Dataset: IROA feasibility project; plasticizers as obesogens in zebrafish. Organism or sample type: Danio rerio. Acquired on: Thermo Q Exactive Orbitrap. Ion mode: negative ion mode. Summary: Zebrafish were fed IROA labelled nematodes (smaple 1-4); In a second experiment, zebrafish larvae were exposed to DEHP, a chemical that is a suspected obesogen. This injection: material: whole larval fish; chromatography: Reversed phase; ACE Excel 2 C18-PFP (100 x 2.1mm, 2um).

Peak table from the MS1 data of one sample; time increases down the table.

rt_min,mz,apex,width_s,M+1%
0.74,140.967,2.3e4,1,-
0.74,126.000,2.3e4,2,-
0.74,223.022,2.2e4,2,-
0.74,230.039,2.1e4,1,-
0.75,89.074,1.3e5,1,-
0.75,88.899,1.1e5,1,-
0.75,242.079,8.4e4,3,-
0.75,230.975,8.1e4,2,-
0.75,242.051,7.5e4,2,-
0.75,232.093,7.1e4,5,-
0.75,252.108,6.1e4,2,-
0.75,163.005,4.9e4,2,-
0.75,197.985,4.9e4,4,-
0.75,121.944,4.3e4,2,-
0.75,149.046,3.9e4,5,-
0.75,151.022,3.7e4,2,-
0.75,125.024,3.6e4,2,-
0.75,275.021,3.6e4,3,-
0.75,203.998,1.5e5,3,-
0.75,214.033,1.4e5,2,-
0.75,229.998,8.0e4,2,-
0.75,172.005,7.7e4,4,-
0.75,102.056,6.3e4,2,-
0.75,188.984,6.0e4,4,-
0.75,177.980,5.5e4,2,-
0.75,257.025,4.4e4,2,-
0.75,414.088,3.7e4,3,-
0.75,109.008,3.0e4,2,-
0.75,172.990,2.9e4,2,-
0.75,315.081,2.9e4,2,-
0.75,235.024,2.9e4,1,-
0.75,278.016,2.8e4,2,-
0.75,234.027,2.7e4,2,-
0.75,279.012,2.4e4,2,-
0.75,168.012,2.3e4,2,-
0.75,644.213,2.1e4,1,-
0.76,163.025,1.4e5,3,-
0.76,232.013,1.3e5,2,-
0.76,231.024,1.2e5,2,-
0.76,188.006,1.1e5,1,-
0.76,101.981,8.7e4,2,-
0.76,168.027,8.6e4,2,-
0.76,94.980,7.9e4,3,-
0.76,319.090,7.3e4,2,-
0.76,277.016,6.8e4,2,-
0.76,279.926,5.2e4,2,-
0.76,219.062,4.6e4,3,-
0.76,510.144,4.2e4,2,-
0.76,192.087,3.8e4,2,-
0.76,357.103,3.2e4,2,-
0.76,175.047,3.1e4,2,-
0.76,207.012,2.9e4,1,-
0.76,97.029,2.4e4,3,-
0.76,344.101,2.4e4,1,-
0.76,214.013,9.0e4,3,-
0.76,276.017,8.4e4,2,-
0.76,259.104,4.8e4,3,-
0.76,235.936,3.7e4,3,-
0.76,237.084,2.8e4,1,-
0.76,429.088,5.0e4,5,18
0.76,138.971,4.2e4,2,-
0.76,200.017,3.6e4,2,-
0.77,131.082,1.4e5,2,-
0.77,246.072,6.3e4,2,-
0.77,283.078,5.5e4,3,-
0.77,293.997,4.9e4,2,-
0.77,189.052,4.1e4,2,-
0.77,249.016,4.0e4,1,-
0.77,327.093,2.6e4,2,-
0.77,236.015,2.4e4,2,-
0.77,232.026,1.5e5,3,16
0.77,506.154,1.4e5,2,24
0.77,516.205,3.7e4,2,-
0.77,276.039,2.4e4,2,-
0.77,120.016,2.2e4,2,-
0.77,100.040,2.1e4,2,-
0.77,135.030,1.7e5,5,-
0.77,231.978,7.6e4,6,-
0.77,162.048,6.4e4,4,15
0.77,264.083,3.5e4,2,-
0.77,683.221,3.3e4,2,20
0.77,277.984,3.1e4,3,-
0.77,196.976,2.8e4,2,-
0.77,267.072,2.6e4,3,-
0.77,286.065,2.2e4,2,-
0.77,280.031,2.2e4,2,-
0.78,188.024,4.8e4,2,-
0.78,409.097,3.7e4,3,-
0.78,356.058,2.2e4,2,-
0.78,205.083,1.2e5,3,-
0.78,221.066,9.6e4,3,-
0.78,281.087,6.8e4,3,-
0.78,166.975,5.1e4,2,-
0.78,263.077,4.1e4,3,-
0.78,222.947,2.1e4,3,-
0.79,202.083,5.9e4,4,-
0.79,471.067,3.3e4,2,-
0.79,195.992,2.8e4,3,-
0.79,200.037,2.6e4,2,-
0.79,187.120,2.4e4,2,-
0.79,398.094,1.4e5,3,17
0.79,134.990,7.0e4,3,-
0.79,87.008,6.9e4,4,-
0.79,376.084,5.0e4,2,-
0.79,210.972,4.6e4,2,-
0.79,260.969,3.9e4,3,-
0.79,442.120,2.8e4,2,-
0.79,376.043,4.6e4,2,-
0.79,126.905,4.1e4,2,-
0.79,140.986,4.1e4,3,-
0.80,114.031,6.8e4,2,-
0.80,100.988,6.6e4,3,-
0.80,206.067,4.1e4,2,-
0.80,158.033,2.7e4,2,-
0.80,140.010,2.5e4,2,-
0.80,392.142,2.4e4,2,-
0.80,150.962,2.1e4,2,-
0.80,162.077,1.6e5,2,6
0.80,140.994,6.5e4,2,-
0.80,420.077,5.4e4,3,-
0.80,118.992,2.6e4,8,-
0.80,247.031,2.2e4,1,-
0.80,211.981,2.1e4,2,-
0.80,159.004,8.0e4,2,-
0.80,225.024,7.5e4,2,-
0.80,115.015,6.9e4,3,-
0.80,87.008,6.4e4,2,-
0.80,256.059,5.7e4,2,-
0.80,97.004,5.4e4,4,-
0.80,220.083,4.0e4,3,-
0.80,425.070,2.8e4,1,-
0.80,133.994,2.5e4,3,-
0.80,130.051,2.3e4,2,-
0.80,143.009,2.1e4,2,-
0.81,203.067,9.0e4,2,-
0.81,304.045,2.4e4,2,-
0.81,184.970,2.2e4,4,-
0.81,152.002,8.8e4,2,-
0.81,191.020,2.5e4,3,-
0.81,129.019,2.1e4,2,-
0.81,334.076,2.1e4,2,-
0.82,84.951,8.2e4,2,-
0.82,266.087,6.6e4,4,-
0.82,310.078,4.7e4,4,-
0.82,447.220,2.6e4,2,-
0.82,101.007,2.2e4,15,-
0.82,207.014,5.8e4,3,-
0.82,215.022,2.4e4,2,-
0.82,138.031,2.3e4,11,-
0.82,278.088,2.6e4,1,-
0.83,89.076,9.9e4,2,-
0.83,189.088,6.1e4,2,-
0.83,565.047,3.4e4,3,-
0.83,177.040,2.6e4,3,-
0.83,243.059,2.5e4,2,-
0.83,88.901,9.0e4,1,-
0.83,149.009,4.3e4,8,-
0.83,173.007,3.4e4,2,-
0.83,131.046,2.4e4,2,-
0.83,216.996,2.4e4,2,-
0.83,184.074,3.4e4,2,-
0.83,609.187,3.1e4,2,-
0.83,273.120,2.9e4,2,-
0.83,244.013,2.8e4,3,-
0.84,277.117,4.3e4,2,-
0.84,471.133,3.4e4,3,-
0.84,260.088,2.8e4,2,-
0.84,86.007,1.5e5,3,-
0.84,278.114,9.9e4,2,-
0.84,591.134,4.1e4,4,-
0.84,198.980,3.6e4,2,-
0.84,126.996,2.2e4,2,-
0.84,571.149,2.1e4,3,-
0.84,615.142,2.1e4,3,-
0.85,196.996,1.5e5,2,-
0.85,193.035,9.4e4,3,-
0.85,383.119,6.1e4,3,-
0.85,705.137,5.4e4,3,34
0.85,386.093,4.7e4,3,-
0.85,639.166,4.1e4,3,-
0.85,443.140,3.0e4,3,-
0.85,679.123,2.5e4,2,-
0.85,607.125,2.2e4,3,-
0.85,195.999,7.0e4,2,-
0.85,425.129,3.6e4,3,21
0.85,429.124,2.8e4,3,-
0.85,685.139,2.3e4,3,-
0.85,677.105,2.3e4,1,-
0.85,547.154,6.5e4,4,23
0.85,178.977,3.2e4,7,-
0.85,579.176,2.8e4,2,-
0.85,204.966,2.0e4,2,-
0.86,661.142,5.8e4,4,23
0.86,100.988,5.7e4,3,-
0.86,601.135,5.0e4,4,-
0.86,633.122,3.6e4,3,-
0.86,219.099,3.0e4,3,-
0.86,297.101,2.2e4,3,-
0.86,621.151,2.2e4,3,-
0.86,182.013,1.3e5,3,-
0.86,142.996,2.8e4,2,-
0.86,146.009,2.4e4,5,-
0.86,604.172,2.5e4,3,-
0.86,439.119,2.4e4,2,-
0.87,89.075,1.6e5,2,-
0.87,246.109,1.3e5,3,15
0.87,145.061,9.3e4,2,-
0.87,377.086,5.4e4,3,13
0.87,88.899,1.4e5,2,-
0.87,159.078,8.7e4,2,-
0.87,100.988,6.9e4,4,-
0.88,357.102,7.4e4,3,9
0.88,88.966,1.4e5,3,-
0.88,401.094,4.7e4,2,-
0.88,233.077,1.2e5,2,6
0.88,203.019,1.1e5,4,-
0.88,606.076,7.5e4,3,25
0.88,343.995,4.5e4,3,-
0.88,272.054,2.1e4,2,-
0.89,634.230,9.8e4,2,29
0.89,263.039,5.4e4,2,-
0.89,160.061,5.3e4,2,-
0.89,274.105,3.1e4,2,-
0.89,298.070,2.1e4,3,-
0.89,201.068,1.4e5,2,-
0.89,242.039,1.2e5,3,-
0.89,245.057,5.3e4,2,-
0.89,283.114,4.4e4,2,-
0.89,637.251,3.9e4,2,35
0.89,262.092,3.8e4,2,-
0.89,261.073,3.4e4,2,-
0.89,472.178,2.3e4,1,-
0.89,166.038,2.2e4,1,-
0.89,260.020,1.3e5,3,5
0.89,352.088,5.7e4,2,-
0.89,188.021,4.3e4,3,-
0.89,286.132,4.2e4,1,-
0.89,304.009,4.1e4,2,-
0.89,216.098,2.7e4,2,-
0.89,112.051,2.3e4,2,-
0.90,266.037,2.9e4,3,-
0.90,221.031,1.6e5,2,10
0.90,152.044,3.9e4,2,-
0.91,203.067,5.5e4,3,-
0.91,205.035,3.0e4,3,-
0.91,328.007,2.9e4,3,-
0.91,260.089,3.2e4,3,-
0.91,89.009,1.4e5,21,-
0.91,194.056,4.2e4,5,-
0.91,210.972,3.9e4,9,-
0.92,88.965,1.5e5,5,-
0.92,755.206,9.1e4,6,38
0.92,134.990,3.9e4,7,-
0.92,277.042,3.3e4,2,-
0.92,187.047,2.7e4,2,-
0.92,117.019,2.1e4,3,-
0.92,189.088,5.8e4,3,-
0.92,231.978,4.0e4,13,-
0.93,711.223,1.1e5,4,36
0.93,208.946,3.2e4,19,-
0.93,132.030,1.3e5,5,-
0.93,212.967,2.7e4,8,-
0.93,159.041,2.1e4,2,-
0.94,226.996,5.7e4,3,-
0.94,162.041,2.4e4,3,-
0.94,100.988,6.4e4,4,-
0.94,152.978,4.8e4,62,-
0.94,129.019,2.5e4,3,-
0.95,173.009,3.2e4,4,-
0.95,88.899,1.2e5,1,-
0.95,281.015,6.0e4,2,-
0.95,206.103,2.4e4,2,-
0.96,173.093,5.1e4,3,-
0.96,98.949,4.0e4,3,-
0.96,286.933,2.1e4,3,-
0.96,100.946,2.2e4,2,-
0.96,666.218,3.5e4,3,-
0.97,310.931,2.1e4,7,-
0.97,217.082,5.6e4,3,-
0.97,182.057,4.1e4,6,-
0.97,197.940,2.2e4,4,-
0.98,665.216,9.8e4,4,-
0.98,348.091,3.5e4,3,-
0.99,370.098,1.6e5,3,15
0.99,329.182,2.1e4,2,-
0.99,157.979,2.1e4,6,-
0.99,89.076,5.2e4,1,-
0.99,178.977,3.9e4,15,-
0.99,392.080,2.2e4,2,-
0.99,135.971,1.3e5,2,-
0.99,136.932,2.1e4,1,-
1.00,328.907,2.4e4,2,-
1.00,100.985,2.0e4,7,-
1.00,89.075,1.5e5,1,-
1.00,291.022,3.5e4,2,-
1.01,201.026,5.1e4,2,-
1.01,246.944,2.3e4,10,-
1.01,100.988,6.5e4,2,-
1.01,115.015,6.3e4,3,-
1.01,158.020,4.4e4,3,-
1.01,322.043,5.3e4,3,-
1.02,175.025,3.6e4,3,-
1.02,269.122,2.6e4,2,-
1.02,247.093,5.6e4,2,-
1.02,173.093,5.2e4,3,-
1.03,274.104,4.2e4,3,-
1.04,519.155,2.6e4,3,-
1.04,160.842,3.1e4,3,-
1.04,162.839,2.2e4,5,-
1.05,244.992,8.6e4,2,-
1.05,102.019,7.8e4,3,-
1.05,100.988,5.4e4,2,-
1.05,201.001,4.9e4,2,-
1.05,216.966,4.1e4,2,-
1.05,154.996,3.1e4,2,-
1.05,222.983,2.2e4,2,-
1.06,219.893,2.2e4,3,-
1.06,146.046,8.6e4,2,-
1.06,224.963,3.4e4,17,-
1.06,214.058,2.5e4,2,-
1.07,88.902,6.0e4,1,-
1.07,89.075,1.6e5,2,-
1.07,88.899,1.5e5,2,-
1.08,301.037,5.6e4,3,-
1.08,264.059,2.8e4,3,-
1.08,377.003,2.6e4,3,-
1.09,315.034,1.1e5,3,-
1.09,286.067,4.5e4,2,-
1.09,163.025,2.8e4,3,-
1.09,333.013,6.4e4,3,-
1.09,100.988,6.3e4,3,-
1.09,339.030,4.5e4,2,-
1.09,247.045,3.3e4,3,-
1.09,201.040,2.4e4,2,-
1.09,293.051,9.6e4,2,8
1.09,171.030,9.0e4,3,-
1.09,191.020,4.6e4,3,-
1.09,188.032,3.7e4,2,-
1.09,429.100,3.4e4,2,-
1.09,261.015,3.2e4,3,-
1.09,187.025,2.6e4,2,-
1.09,185.045,2.3e4,2,-
1.09,211.981,2.2e4,3,-
1.09,288.034,2.2e4,3,30
1.10,99.008,3.5e4,2,-
1.10,189.040,2.9e4,3,-
1.11,116.071,1.5e5,3,-
1.11,88.899,1.1e5,2,-
1.11,246.029,7.0e4,2,8
1.11,184.059,6.0e4,3,-
1.11,89.077,4.7e4,1,-
1.11,275.088,2.3e4,3,-
1.12,89.011,1.1e5,3,-
1.12,222.947,3.0e4,31,-
1.12,283.069,4.6e4,3,-
1.13,173.056,8.5e4,3,7
1.13,268.953,2.6e4,3,-
1.14,103.003,1.1e5,15,-
1.14,374.912,2.2e4,3,-
1.14,112.999,1.2e5,8,-
1.14,827.266,6.7e4,3,29
1.14,159.004,4.5e4,2,-
1.14,88.965,1.4e5,1,-
1.14,111.020,7.1e4,3,-
1.14,203.067,3.2e4,2,-
1.15,155.010,1.2e5,2,-
1.15,278.980,5.5e4,17,-
1.15,88.901,1.1e5,1,-
1.15,917.267,3.3e4,3,51
1.15,265.020,2.4e4,2,-
1.16,96.960,1.0e5,29,-
1.16,246.944,2.1e4,4,-
1.16,160.025,3.3e4,5,-
1.16,146.973,2.8e4,2,-
1.16,413.023,2.1e4,2,-
1.17,89.074,1.1e5,1,-
1.17,117.019,3.5e4,3,-
1.17,116.035,3.6e4,3,-
1.17,258.157,2.4e4,2,-
1.18,100.988,6.8e4,5,-
1.19,284.953,2.1e4,3,-
1.20,162.839,2.8e4,4,-
1.20,160.842,2.6e4,10,-
1.20,173.093,1.4e5,2,-
1.20,146.983,9.4e4,4,-
1.20,306.049,7.5e4,2,-
1.20,263.008,7.2e4,2,-
1.20,224.999,4.6e4,3,-
1.20,306.961,4.2e4,4,-
1.20,115.021,3.7e4,3,-
1.20,196.956,3.5e4,3,-
1.20,188.949,2.9e4,4,-
1.20,185.093,2.8e4,1,-
1.20,135.027,2.1e4,2,-
1.21,203.103,1.2e5,2,11
1.21,129.017,1.2e5,3,-
1.21,262.972,9.4e4,3,-
1.21,87.008,6.0e4,14,-
1.21,286.969,4.9e4,4,-
1.21,186.046,4.6e4,2,-
